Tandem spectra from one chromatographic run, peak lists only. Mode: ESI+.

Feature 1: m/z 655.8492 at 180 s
* 237.1328 100
* 295.1682 27
* 350.2181 23
* 452.2749 11
* 201.1189 10
* 425.1786 10
* 245.1113 10
* 451.2649 9
* 171.1117 9
* 290.1697 9
* 490.2836 8
* 238.1425 8
* 423.2747 8
* 230.1077 8
* 539.1743 8
* 187.0718 8
* 436.1762 8
* 244.1207 8
* 653.2706 8
* 136.0746 7
* 360.1069 7
* 594.3107 7

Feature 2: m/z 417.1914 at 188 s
* 120.0805 100
* 110.0712 64
* 273.1201 63
* 274.1246 43
* 201.1226 33
* 185.1633 24
* 189.0857 24
* 86.0983 23
* 371.1665 21
* 121.0834 20
* 217.0965 18
* 159.0850 16
* 263.0989 16
* 277.1135 15
* 186.1277 15
* 397.1017 14
* 161.0891 13
* 270.1406 13
* 260.0898 12
* 348.0544 12
* 245.1825 12
* 197.1049 12

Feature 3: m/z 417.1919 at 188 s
* 120.0803 100
* 110.0713 27
* 273.1203 24
* 195.0854 18
* 235.1033 15
* 371.1658 13
* 197.1038 13
* 225.0980 12
* 121.0813 10
* 201.1212 10
* 217.0952 10
* 274.1287 9
* 187.1085 7
* 263.0964 7
* 208.0714 7
* 129.0994 7
* 282.1149 6
* 187.0697 6
* 215.1349 6
* 226.0993 6
* 86.0951 5
* 138.0888 5

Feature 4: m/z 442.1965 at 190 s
* 315.1318 100
* 269.1269 95
* 199.1760 55
* 254.1163 51
* 119.0723 51
* 129.1025 30
* 252.0970 23
* 120.0791 23
* 298.1009 21
* 255.1170 20
* 86.0978 20
* 150.0566 18
* 84.0469 17
* 215.1311 16
* 185.1664 16
* 130.0699 15
* 256.0949 13
* 227.1724 13
* 132.0792 13
* 219.0812 12
* 201.1249 12
* 369.1805 12

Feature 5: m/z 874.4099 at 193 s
* 401.2015 100
* 874.4127 30
* 284.1266 15
* 286.1341 12
* 402.2013 11
* 758.3284 11
* 336.1902 10
* 438.1959 10
* 589.2795 10
* 213.0860 7
* 774.4366 7
* 343.1197 7
* 526.2470 7
* 589.1696 7
* 872.4561 7
* 153.0663 7
* 145.0532 6
* 534.3243 6
* 279.0986 6
* 304.1366 6
* 442.2616 6
* 461.1784 6

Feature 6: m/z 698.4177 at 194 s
* 698.4164 100
* 484.2853 65
* 215.1377 20
* 253.1709 14
* 485.2927 12
* 352.2428 6
* 599.3435 5
* 386.2780 5
* 197.1267 5
* 201.1240 5
* 502.2984 5
* 229.1555 4
* 467.2683 4
* 217.0823 4
* 486.2998 4
* 279.0957 4
* 217.1185 4
* 195.0759 4
* 412.3091 4
* 200.0917 3
* 229.1124 3
* 173.0999 3

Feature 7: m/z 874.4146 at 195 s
* 401.2021 100
* 874.4147 18
* 402.2015 15
* 456.2073 15
* 284.1239 12
* 213.0855 10
* 502.2512 8
* 355.1608 7
* 286.1367 7
* 428.2149 5
* 457.2152 5
* 215.1408 5
* 383.1955 5
* 189.1217 4
* 199.1110 4
* 629.3201 4
* 739.3233 4
* 589.2606 4
* 757.3237 4
* 495.2755 3
* 343.1215 3
* 229.1179 3

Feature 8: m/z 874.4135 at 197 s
* 401.2017 100
* 874.4136 26
* 402.2036 20
* 502.2482 12
* 284.1213 10
* 456.2076 9
* 474.2191 9
* 757.3340 7
* 213.0840 6
* 286.1358 4
* 503.2505 4
* 739.3233 4
* 343.1236 3
* 383.1917 3
* 457.2110 3
* 838.3990 3
* 438.2018 3
* 355.1523 3
* 856.4028 3
* 553.2559 2
* 171.0759 2
* 326.0946 2

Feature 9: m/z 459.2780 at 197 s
* 185.1639 100
* 229.1154 66
* 183.1111 60
* 86.0964 21
* 201.1218 16
* 213.1581 15
* 299.0973 14
* 136.0724 13
* 317.1100 13
* 138.0935 10
* 199.1038 9
* 102.0537 9
* 186.1643 9
* 215.1410 9
* 110.0713 9
* 184.1118 8
* 118.0884 8
* 229.1549 8
* 300.1020 7
* 230.1183 7
* 120.0834 6
* 185.0958 6

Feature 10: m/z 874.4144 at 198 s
* 401.1985 100
* 402.2027 32
* 874.4062 26
* 456.2077 18
* 213.0839 14
* 284.1220 13
* 502.2518 8
* 265.1491 7
* 474.2036 7
* 343.1243 7
* 553.2631 7
* 757.3536 7
* 86.0970 6
* 355.1541 5
* 326.0967 5
* 411.1879 5
* 503.2596 5
* 438.1494 5
* 582.2393 5
* 354.1322 4
* 367.1532 4
* 403.1962 4

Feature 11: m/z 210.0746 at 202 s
* 108.0449 100
* 136.0396 45
* 80.0508 40
* 137.0426 8
* 110.0603 8
* 109.0301 8
* 192.0654 8
* 109.0478 6
* 92.0504 6
* 148.0208 5
* 81.0355 4
* 138.0380 2
* 149.0470 2
* 91.0545 2
* 122.0637 2
* 164.0726 2
* 154.0500 2
* 124.0925 1
* 133.1024 1
* 93.0548 1
* 105.0653 1
* 148.0800 1

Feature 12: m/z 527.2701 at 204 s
* 525.2844 100
* 187.1065 71
* 120.0793 24
* 249.1189 22
* 279.1674 19
* 209.1029 16
* 322.1855 13
* 253.1172 13
* 173.1258 11
* 215.1333 10
* 110.0699 9
* 201.1237 9
* 203.1034 9
* 185.1627 9
* 280.1688 8
* 228.1341 8
* 227.1195 7
* 227.1827 7
* 277.1132 7
* 136.0669 7
* 237.1281 7
* 229.1495 6

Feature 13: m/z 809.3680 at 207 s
* 244.0906 100
* 343.1575 84
* 237.1232 48
* 444.2070 32
* 809.3601 29
* 555.2305 29
* 573.2431 26
* 720.3088 25
* 426.1961 18
* 467.2194 18
* 556.2343 15
* 366.1588 14
* 245.0922 14
* 721.3176 12
* 445.2024 10
* 231.0982 10
* 344.1587 10
* 216.0981 9
* 312.1507 9
* 449.2075 9
* 203.0975 8
* 226.0832 8

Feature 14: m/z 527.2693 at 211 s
* 187.1064 100
* 322.1852 25
* 209.1015 22
* 188.1077 10
* 120.0804 7
* 249.1201 6
* 298.1359 6
* 288.1536 6
* 277.1176 5
* 323.1863 5
* 253.1178 5
* 445.2050 4
* 169.0952 3
* 490.2742 3
* 210.1044 3
* 229.1525 3
* 192.0752 2
* 376.1918 2
* 199.1039 2
* 166.0855 2
* 411.2216 2
* 141.1026 2

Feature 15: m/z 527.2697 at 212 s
* 187.1066 100
* 322.1858 22
* 209.1022 19
* 249.1226 12
* 253.1163 10
* 120.0807 10
* 277.1162 9
* 188.1114 8
* 298.1390 6
* 323.1861 5
* 166.0850 4
* 288.1542 4
* 192.0743 3
* 490.2784 3
* 210.1048 3
* 364.1525 3
* 376.1990 3
* 169.0983 2
* 229.1535 2
* 235.1080 2
* 445.2016 2
* 237.1190 2

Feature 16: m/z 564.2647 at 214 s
* 245.0747 100
* 520.2728 90
* 217.0805 84
* 226.1533 67
* 187.1066 59
* 237.1207 36
* 346.1222 36
* 521.2751 33
* 328.1106 32
* 265.1153 20
* 355.1936 19
* 491.1766 16
* 280.1370 16
* 129.1012 15
* 423.2192 14
* 218.0853 14
* 227.1586 14
* 277.1147 13
* 166.0846 11
* 181.0571 11
* 393.2198 10
* 199.0686 10

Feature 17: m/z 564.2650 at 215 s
* 520.2719 100
* 217.0794 97
* 187.1061 94
* 245.0741 92
* 226.1531 45
* 346.1231 38
* 237.1219 35
* 328.1104 26
* 355.1969 23
* 491.1804 22
* 521.2805 21
* 265.1153 19
* 129.1022 18
* 393.2222 16
* 280.1381 15
* 217.1174 15
* 166.0848 14
* 218.0810 13
* 277.1157 13
* 423.2216 11
* 181.0581 11
* 300.1162 11

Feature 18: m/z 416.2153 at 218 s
* 273.1203 100
* 255.1115 34
* 274.1230 15
* 256.1137 6
* 227.1187 6
* 138.0921 5
* 256.0948 5
* 260.0881 3
* 214.1046 3
* 136.0728 2
* 228.1212 2
* 165.0567 2
* 277.1137 2
* 110.0669 2
* 124.0793 2
* 194.1154 2
* 275.1234 2
* 98.0591 2
* 416.2216 2
* 257.0956 2
* 146.0614 2
* 200.0683 2

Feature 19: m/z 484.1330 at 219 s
* 448.1111 100
* 466.1193 61
* 120.0810 27
* 467.1173 26
* 484.1267 25
* 449.1170 21
* 136.0768 16
* 394.1022 15
* 420.1220 13
* 316.0831 11
* 110.0695 10
* 166.0528 10
* 406.1110 9
* 159.1097 9
* 314.0865 9
* 240.1295 9
* 404.0729 9
* 392.0915 9
* 324.0963 9
* 227.0849 8
* 229.1665 8
* 248.0957 8

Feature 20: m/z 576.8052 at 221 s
* 286.1732 100
* 229.1524 40
* 169.0987 34
* 287.1722 20
* 209.1008 19
* 201.1208 18
* 322.1861 16
* 230.1542 13
* 120.0841 11
* 185.1622 11
* 217.1200 10
* 116.0709 10
* 240.0938 10
* 323.1837 9
* 215.0997 8
* 189.0874 8
* 445.2012 8
* 518.2644 7
* 301.1088 7
* 227.1717 7
* 181.0994 7
* 180.1037 7

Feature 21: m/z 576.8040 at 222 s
* 286.1748 100
* 209.0996 31
* 322.1858 18
* 169.0948 17
* 229.1533 16
* 141.0995 14
* 120.0818 12
* 287.1763 9
* 230.1521 8
* 344.1370 8
* 324.1935 7
* 298.1406 7
* 104.0555 7
* 189.1217 7
* 301.1535 7
* 303.1597 6
* 171.1083 6
* 277.1199 6
* 180.1026 5
* 268.1546 5
* 166.0567 5
* 348.1659 5

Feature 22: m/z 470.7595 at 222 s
* 317.1094 100
* 120.0806 31
* 229.1541 23
* 233.1625 20
* 446.2562 17
* 243.1302 14
* 299.0989 14
* 215.1359 12
* 318.1140 11
* 468.1361 10
* 335.1238 9
* 231.1673 8
* 248.1570 8
* 124.0717 7
* 447.2642 7
* 138.0918 7
* 129.1029 7
* 185.0911 6
* 197.1241 6
* 230.1544 6
* 201.1227 5
* 121.0811 5

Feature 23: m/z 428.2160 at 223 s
* 273.1210 100
* 255.1115 39
* 274.1248 13
* 256.1157 6
* 227.1159 5
* 138.0906 4
* 291.1318 3
* 182.0815 2
* 213.1007 2
* 124.0757 2
* 214.1078 2
* 120.0809 1
* 259.1085 1

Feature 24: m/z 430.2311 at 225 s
* 273.1208 100
* 255.1101 37
* 274.1238 15
* 256.1129 7
* 227.1151 5
* 213.0987 2
* 275.1246 2
* 214.1064 1
* 126.0907 1

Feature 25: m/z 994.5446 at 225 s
* 768.3762 100
* 994.5466 38
* 769.3868 33
* 671.3279 10
* 770.3928 10
* 227.1828 6
* 508.2368 5
* 734.4172 5
* 530.2589 4
* 379.2083 4
* 303.1174 4
* 179.0578 4
* 672.3410 4
* 522.1797 3
* 357.1941 3
* 244.1336 3
* 178.0853 3
* 213.1307 3
* 310.0312 3
* 325.2362 3
* 430.2271 3
* 763.2736 3

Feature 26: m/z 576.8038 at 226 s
* 286.1734 100
* 169.0955 35
* 322.1850 34
* 209.1014 24
* 287.1748 17
* 141.1015 12
* 120.0808 10
* 189.1219 9
* 387.2194 7
* 298.1360 6
* 528.2454 5
* 323.1848 5
* 546.2540 4
* 490.2730 4
* 445.2034 4
* 299.1757 4
* 229.1507 4
* 210.1043 4
* 170.0986 3
* 118.0850 3
* 388.2244 3
* 288.1786 2

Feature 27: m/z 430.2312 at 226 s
* 273.1200 100
* 255.1102 30
* 274.1236 14
* 256.1139 8
* 227.1163 3
* 213.0981 2
* 138.0909 1
* 275.1236 1
* 188.0703 1
* 110.0714 1
* 126.0904 1

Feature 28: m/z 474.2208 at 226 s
* 317.1089 100
* 299.0997 90
* 318.1125 16
* 300.1030 13
* 138.0921 9
* 281.0936 7
* 182.0802 5
* 120.0813 5
* 199.1827 4
* 255.0994 4
* 124.0753 4
* 319.1144 3
* 271.1115 3
* 335.1201 3
* 282.0972 3
* 301.1068 3
* 297.1140 2
* 217.1346 2
* 256.1182 2
* 243.1091 2
* 183.0892 2
* 137.0585 2

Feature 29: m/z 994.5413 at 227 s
* 768.3737 100
* 769.3752 61
* 994.5276 36
* 180.0972 9
* 429.1305 9
* 400.2134 8
* 770.3852 8
* 409.1825 8
* 451.2488 7
* 992.4211 7
* 272.1707 6
* 303.1766 6
* 709.2817 6
* 723.4055 6
* 722.3956 6
* 317.0970 6
* 487.2101 6
* 512.1944 6
* 805.3402 6
* 671.3216 6
* 383.1956 5
* 617.2636 5

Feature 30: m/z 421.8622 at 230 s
* 136.0741 100
* 110.0719 66
* 237.1211 57
* 156.0774 37
* 243.1037 37
* 120.0815 36
* 235.1205 26
* 400.1547 20
* 193.0993 20
* 283.1452 16
* 180.1006 14
* 225.0924 14
* 166.0579 13
* 406.1002 12
* 257.1389 11
* 137.0810 10
* 285.1345 10
* 244.1067 9
* 174.0901 9
* 286.1308 9
* 229.1554 8
* 89.0617 8

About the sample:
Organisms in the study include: Homo sapiens, Bacteria
MS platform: Orbitrap Fusion
Preparation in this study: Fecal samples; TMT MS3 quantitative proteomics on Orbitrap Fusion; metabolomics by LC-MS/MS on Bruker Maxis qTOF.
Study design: Fecal samples from patients with ulcerative colitis of varying endoscopic severity were profiled by metabolomics and TMT metaproteomics. The design compares severity groups (UC 1 to 5) based on clinical endoscopic scores.
Project: UC Severity Multiomics MSV000082094
